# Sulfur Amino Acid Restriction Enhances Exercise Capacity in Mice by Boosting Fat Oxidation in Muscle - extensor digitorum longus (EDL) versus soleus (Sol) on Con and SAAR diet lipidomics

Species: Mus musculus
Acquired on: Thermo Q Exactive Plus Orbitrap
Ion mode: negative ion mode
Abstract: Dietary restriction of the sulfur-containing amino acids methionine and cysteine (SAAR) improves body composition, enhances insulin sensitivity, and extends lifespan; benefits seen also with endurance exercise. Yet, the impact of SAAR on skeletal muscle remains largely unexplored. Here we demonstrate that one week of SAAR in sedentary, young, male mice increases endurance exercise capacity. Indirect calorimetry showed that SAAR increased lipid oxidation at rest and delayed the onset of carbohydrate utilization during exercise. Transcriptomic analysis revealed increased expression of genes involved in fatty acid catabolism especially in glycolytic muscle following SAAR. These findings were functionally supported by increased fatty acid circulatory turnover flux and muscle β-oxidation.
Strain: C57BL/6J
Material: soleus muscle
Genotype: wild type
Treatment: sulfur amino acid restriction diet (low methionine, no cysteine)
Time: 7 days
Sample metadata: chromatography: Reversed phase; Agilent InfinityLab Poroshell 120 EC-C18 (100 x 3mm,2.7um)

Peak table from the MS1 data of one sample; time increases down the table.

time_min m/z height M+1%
12.33 255.363 5.1e4 -
12.33 921.733 4.4e4 66
12.33 391.283 3.8e4 -
12.33 651.557 3.7e4 -
12.33 251.129 3.4e4 -
12.33 256.822 3.3e4 -
12.33 431.228 3.2e4 -
12.33 646.954 3.1e4 -
12.33 496.312 2.8e4 -
12.33 301.166 2.8e4 -
12.33 506.466 2.8e4 -
12.33 507.354 2.8e4 -
12.33 235.134 2.7e4 -
12.33 343.176 2.7e4 -
12.33 429.213 2.6e4 -
12.33 286.000 2.5e4 -
12.33 552.341 2.0e4 -
12.33 215.165 1.9e4 -
12.35 372.317 2.0e5 -
12.35 259.816 1.4e5 -
12.35 577.520 1.3e5 -
12.35 413.217 1.3e5 26
12.35 655.578 8.4e4 -
12.35 732.294 8.4e4 -
12.35 301.218 7.7e4 -
12.35 804.519 6.2e4 -
12.35 427.246 5.0e4 -
12.35 232.976 5.0e4 -
12.35 359.297 4.4e4 -
12.35 369.210 4.2e4 -
12.35 349.268 3.9e4 -
12.35 600.485 3.8e4 -
12.35 554.108 3.6e4 -
12.35 395.244 3.5e4 -
12.35 569.533 3.5e4 -
12.35 552.111 3.3e4 -
12.35 419.297 3.0e4 -
12.35 455.266 3.0e4 -
12.35 553.281 2.9e4 -
12.35 339.291 2.9e4 -
12.35 225.186 2.8e4 -
12.35 437.400 2.5e4 -
12.35 786.530 2.5e4 -
12.35 407.281 2.2e4 -
12.38 485.312 5.4e4 -
12.38 832.513 4.1e4 -
12.38 479.447 3.5e4 -
12.38 253.827 3.2e4 -
12.38 446.328 3.0e4 -
12.38 331.177 3.0e4 -
12.38 313.130 2.8e4 -
12.38 297.171 2.8e4 -
12.38 461.239 2.4e4 -
12.38 353.216 2.4e4 -
12.38 415.198 2.3e4 -
12.40 570.474 1.2e5 31
12.40 543.455 6.8e4 41
12.40 291.989 4.4e4 -
12.40 670.317 4.2e4 -
12.40 453.395 3.4e4 -
12.40 419.240 3.2e4 -
12.40 551.468 3.1e4 -
12.40 235.974 2.7e4 -
12.40 843.636 2.6e4 -
12.40 861.450 2.4e4 -
12.40 387.166 2.2e4 -
12.42 484.306 8.8e4 -
12.42 578.524 5.1e4 -
12.42 668.320 4.6e4 -
12.42 255.366 4.5e4 -
12.42 640.517 3.9e4 -
12.42 773.535 3.7e4 -
12.42 758.973 3.5e4 -
12.42 384.320 2.9e4 -
12.42 327.254 2.6e4 -
12.42 607.531 2.2e4 -
12.45 221.843 1.3e5 -
12.45 446.364 1.1e5 31
12.45 283.420 7.4e4 -
12.45 422.320 6.7e4 -
12.45 224.827 3.7e4 -
12.45 692.960 3.2e4 -
12.45 760.310 3.0e4 -
12.45 258.819 3.0e4 -
12.45 803.635 3.0e4 -
12.47 305.023 6.6e4 -
12.47 523.509 3.4e4 -
12.47 605.376 3.2e4 -
12.47 887.619 2.2e4 -
12.47 253.108 2.2e4 -
12.49 220.147 7.5e4 -
12.49 417.301 6.1e4 -
12.49 449.255 3.1e4 -
12.49 337.206 2.9e4 -
12.49 223.840 2.5e4 -
12.49 289.129 2.0e4 -
12.52 835.537 1.1e5 -
12.52 655.422 4.4e4 -
12.52 816.520 3.9e4 -
12.52 997.582 2.9e4 -
12.52 815.605 2.6e4 -
12.52 388.156 2.5e4 -
12.52 280.958 2.3e4 -
12.52 734.955 2.3e4 -
12.54 771.518 3.8e4 -
12.54 355.322 3.0e4 -
12.54 931.593 2.4e4 -
12.54 923.632 2.2e4 -
12.54 736.226 2.1e4 -
12.54 863.598 1.9e4 -
12.57 243.899 3.4e4 -
12.57 349.242 3.0e4 -
12.57 567.297 2.3e4 -
12.57 501.206 2.2e4 -
12.59 697.603 1.4e5 -
12.59 364.323 1.1e5 28
12.59 551.505 7.6e4 41
12.59 821.608 7.5e4 73
12.59 365.343 7.3e4 -
12.59 497.167 6.3e4 -
12.59 721.504 4.7e4 -
12.59 469.030 4.0e4 -
12.59 379.156 2.9e4 -
12.59 668.549 2.5e4 -
12.59 591.536 2.4e4 -
12.61 434.309 1.4e5 29
12.61 509.458 3.6e4 -
12.61 327.218 2.2e4 -
12.61 323.189 1.9e4 -
12.64 379.283 8.0e4 -
12.64 975.621 7.8e4 -
12.64 747.567 4.8e4 -
12.64 222.830 4.0e4 -
12.64 375.291 3.8e4 -
12.64 675.269 3.6e4 -
12.64 665.547 3.1e4 -
12.64 341.270 2.9e4 -
12.64 362.982 2.6e4 -
12.64 412.352 2.4e4 -
12.64 263.129 2.2e4 -
12.66 521.494 1.5e5 36
12.66 951.576 1.4e5 64
12.66 978.595 9.3e4 67
12.66 734.311 9.3e4 38
12.66 635.563 5.0e4 54
12.66 335.296 4.2e4 -
12.66 712.622 3.8e4 -
12.66 423.112 3.3e4 -
12.66 813.550 2.9e4 -
12.66 710.649 2.5e4 -
12.66 271.082 2.4e4 -
12.66 384.320 2.3e4 -
12.68 727.601 8.6e4 63
12.68 283.414 6.0e4 -
12.68 607.568 5.8e4 43
12.68 768.312 5.6e4 -
12.68 665.574 5.3e4 47
12.68 760.284 3.7e4 -
12.68 750.306 3.2e4 -
12.68 763.262 2.9e4 -
12.68 461.333 2.5e4 -
12.68 522.323 2.4e4 -
12.68 212.911 2.2e4 -
12.68 965.866 2.1e4 -
12.71 777.578 9.3e4 -
12.71 255.363 4.5e4 -
12.71 495.304 3.7e4 -
12.71 705.961 2.8e4 -
12.71 863.448 2.4e4 -
12.73 504.349 1.2e5 32
12.73 439.416 3.2e4 -
12.73 774.508 3.2e4 -
12.73 251.166 3.0e4 -
12.73 299.866 2.8e4 -
12.73 803.636 2.5e4 -
12.73 670.564 2.5e4 -
12.73 261.813 2.2e4 -
12.73 371.171 2.1e4 -
12.76 313.079 8.8e4 -
12.76 549.416 5.6e4 -
12.76 829.521 5.5e4 -
12.76 403.264 4.2e4 -
12.76 681.980 2.5e4 -
12.78 732.591 1.9e5 50
12.78 223.029 1.8e5 -
12.78 968.225 1.5e5 77
12.78 705.572 1.0e5 53
12.78 239.060 6.8e4 -
12.78 283.110 6.2e4 -
12.78 941.206 5.3e4 86
12.78 255.101 4.2e4 -
12.78 297.048 4.0e4 -
12.78 761.919 3.2e4 -
12.78 418.297 2.9e4 -
12.78 425.400 2.8e4 -
12.78 644.242 2.7e4 -
12.78 224.028 2.5e4 -
12.78 286.000 2.3e4 -
12.78 734.938 2.2e4 -
12.78 331.177 2.0e4 -
12.80 829.578 4.8e4 69
12.80 731.622 3.7e4 -
12.80 404.105 2.6e4 -
12.80 284.130 2.5e4 -
12.80 253.108 2.2e4 -
12.83 323.296 7.1e4 -
12.83 411.158 6.5e4 -
12.83 425.364 6.4e4 -
12.83 858.599 4.1e4 -
12.83 301.166 3.0e4 -
12.83 407.293 2.8e4 -
12.85 457.369 1.3e5 39
12.85 991.552 6.1e4 56
12.85 789.635 3.6e4 -
12.85 675.990 3.2e4 -
12.85 354.346 3.1e4 -
12.85 753.578 2.6e4 -
12.85 379.083 2.4e4 -
12.85 437.208 2.4e4 -
12.85 269.103 2.3e4 -
12.87 967.762 3.1e4 -
12.87 704.964 2.6e4 -
12.87 595.541 2.5e4 -
12.87 341.966 2.5e4 -
12.87 203.905 2.4e4 -
12.87 287.150 2.3e4 -
12.87 307.265 2.1e4 -
12.87 263.165 2.0e4 -
12.90 967.553 1.3e5 70
12.90 918.547 8.9e4 49
12.90 857.596 8.5e4 -
12.90 943.511 5.8e4 -
12.90 807.611 5.5e4 -
12.90 812.503 5.0e4 -
12.90 956.849 3.6e4 -
12.90 761.942 3.5e4 -
12.90 236.971 3.5e4 -
12.90 758.971 3.4e4 -
12.90 331.140 3.1e4 -
12.90 870.549 2.5e4 -
12.90 327.254 2.3e4 -
12.90 343.140 2.2e4 -
12.90 383.168 2.2e4 -
12.90 889.563 2.1e4 -
12.92 204.904 6.4e4 -
12.92 379.358 4.9e4 -
12.92 766.614 3.8e4 -
12.92 659.551 3.7e4 -
12.92 417.322 3.6e4 -
12.92 467.410 2.7e4 -
12.92 736.226 2.4e4 -
12.92 200.950 2.2e4 -
12.92 283.155 2.2e4 -
12.92 211.063 2.1e4 -
12.95 812.544 1.2e5 40
12.95 664.293 7.6e4 -
12.95 263.852 4.3e4 -
12.95 565.521 4.0e4 -
12.95 763.279 3.6e4 -
12.95 389.182 3.0e4 -
12.95 668.550 2.8e4 -
12.95 523.473 2.5e4 -
12.95 343.176 2.4e4 -
12.95 761.303 2.0e4 -
12.97 519.348 1.0e5 47
12.97 550.334 5.8e4 -
12.97 782.588 2.9e4 -
12.99 627.500 5.2e4 -
12.99 675.269 4.4e4 -
12.99 713.586 2.5e4 -
12.99 267.124 2.4e4 -
12.99 677.610 2.3e4 -
12.99 490.303 2.2e4 -
13.02 786.530 1.0e5 63
13.02 283.113 5.9e4 -
13.02 790.550 4.8e4 -
13.02 611.412 2.9e4 -
13.02 285.098 2.3e4 -
13.02 313.130 2.3e4 -
13.04 856.511 1.3e5 51
13.04 495.304 9.1e4 42
13.04 535.509 7.2e4 -
13.04 522.322 4.7e4 -
13.04 623.566 4.3e4 -
13.04 412.351 4.1e4 -
13.04 415.234 2.5e4 -
13.04 339.291 2.5e4 -
13.04 734.943 2.4e4 -
13.06 430.332 9.5e4 -
13.06 637.578 6.5e4 -
13.06 737.285 5.5e4 -
13.06 689.966 5.3e4 -
13.06 938.513 4.7e4 -
13.06 805.612 4.1e4 -
13.06 651.595 3.9e4 -
13.06 710.266 3.6e4 -
13.06 892.488 3.0e4 -
13.06 379.156 2.9e4 -
13.06 819.650 2.7e4 -
13.06 245.984 2.3e4 -
13.06 267.197 2.2e4 -
13.09 773.534 2.0e5 48
13.09 810.528 1.4e5 58
13.09 842.632 8.2e4 -
13.09 929.795 6.2e4 60
13.09 537.380 5.3e4 -
13.09 607.567 5.1e4 -
13.09 461.312 3.7e4 -
13.09 381.338 3.4e4 -
13.09 234.158 3.3e4 -
13.11 803.657 1.4e5 53
13.11 663.637 1.0e5 -
13.11 431.337 1.0e5 -
13.11 947.912 8.5e4 53
13.11 821.636 7.8e4 65
13.11 975.818 7.0e4 58
13.11 919.882 6.9e4 68
13.11 510.395 6.6e4 -
13.11 821.535 6.4e4 -
13.11 989.833 5.5e4 57
13.11 723.028 4.8e4 -
13.11 463.284 4.3e4 -
13.11 283.119 4.3e4 -
13.11 997.764 4.2e4 -
13.11 734.570 3.9e4 -
13.11 920.516 3.7e4 -
13.11 269.140 3.6e4 -
13.11 663.593 3.3e4 -
13.11 739.535 3.3e4 -
13.11 255.101 3.2e4 -
13.11 362.982 2.6e4 -
13.11 388.156 2.1e4 -
13.13 944.564 1.4e5 66
13.13 734.478 1.0e5 -
13.13 621.582 6.2e4 -
13.16 655.421 7.7e4 -
13.16 925.585 7.1e4 -
13.16 687.539 6.8e4 -
13.16 648.249 5.5e4 -
13.16 658.277 5.4e4 -
13.16 738.542 5.3e4 -
13.16 965.864 5.2e4 -
13.16 588.478 5.0e4 -
13.16 257.176 3.9e4 -
13.18 975.944 1.5e5 63
13.18 838.516 9.3e4 55
13.18 639.443 8.1e4 -
13.18 787.620 7.8e4 -
13.18 219.175 4.8e4 -
13.18 519.478 4.8e4 -
13.18 451.416 2.7e4 -
13.20 784.492 1.7e5 58
13.20 475.302 1.2e5 -
13.20 411.348 1.2e5 -
13.20 623.598 1.0e5 22
13.20 472.137 8.6e4 -
13.20 474.134 8.0e4 -
13.20 802.548 7.1e4 -
13.20 750.305 7.0e4 -
13.20 801.546 6.7e4 -
13.20 907.636 6.3e4 -
13.20 865.671 6.1e4 -
13.20 993.789 5.6e4 -
13.20 567.535 5.5e4 -
13.20 679.562 5.0e4 -
13.20 792.613 4.9e4 -
13.20 557.305 2.7e4 -
13.23 981.767 1.7e5 72
13.23 353.343 1.3e5 -
13.23 805.645 1.1e5 50
13.23 817.568 1.0e5 -
13.23 977.797 1.0e5 51
13.23 771.625 9.3e4 -
13.23 807.625 7.3e4 60
13.23 788.624 7.3e4 -
13.23 801.636 6.6e4 75
13.23 849.638 6.2e4 -
13.23 595.567 6.0e4 -
13.23 312.123 5.6e4 -
13.23 819.613 5.6e4 -
13.23 369.254 5.4e4 -
13.23 489.250 5.3e4 -
13.23 861.489 5.3e4 -
13.23 654.303 4.8e4 -
13.23 243.087 4.6e4 -
13.23 813.675 4.3e4 -
13.25 844.451 9.9e4 58
13.25 789.615 7.7e4 -
13.25 786.640 7.3e4 -
13.25 818.610 6.0e4 -
13.25 283.110 5.8e4 -
13.25 819.509 5.6e4 -
13.25 255.105 5.4e4 -
13.25 777.590 4.9e4 -
13.25 342.112 4.5e4 -
13.25 640.446 4.1e4 -
13.25 815.688 3.8e4 -
13.25 267.144 2.5e4 -
13.27 479.374 1.3e5 -
13.27 848.542 1.2e5 49
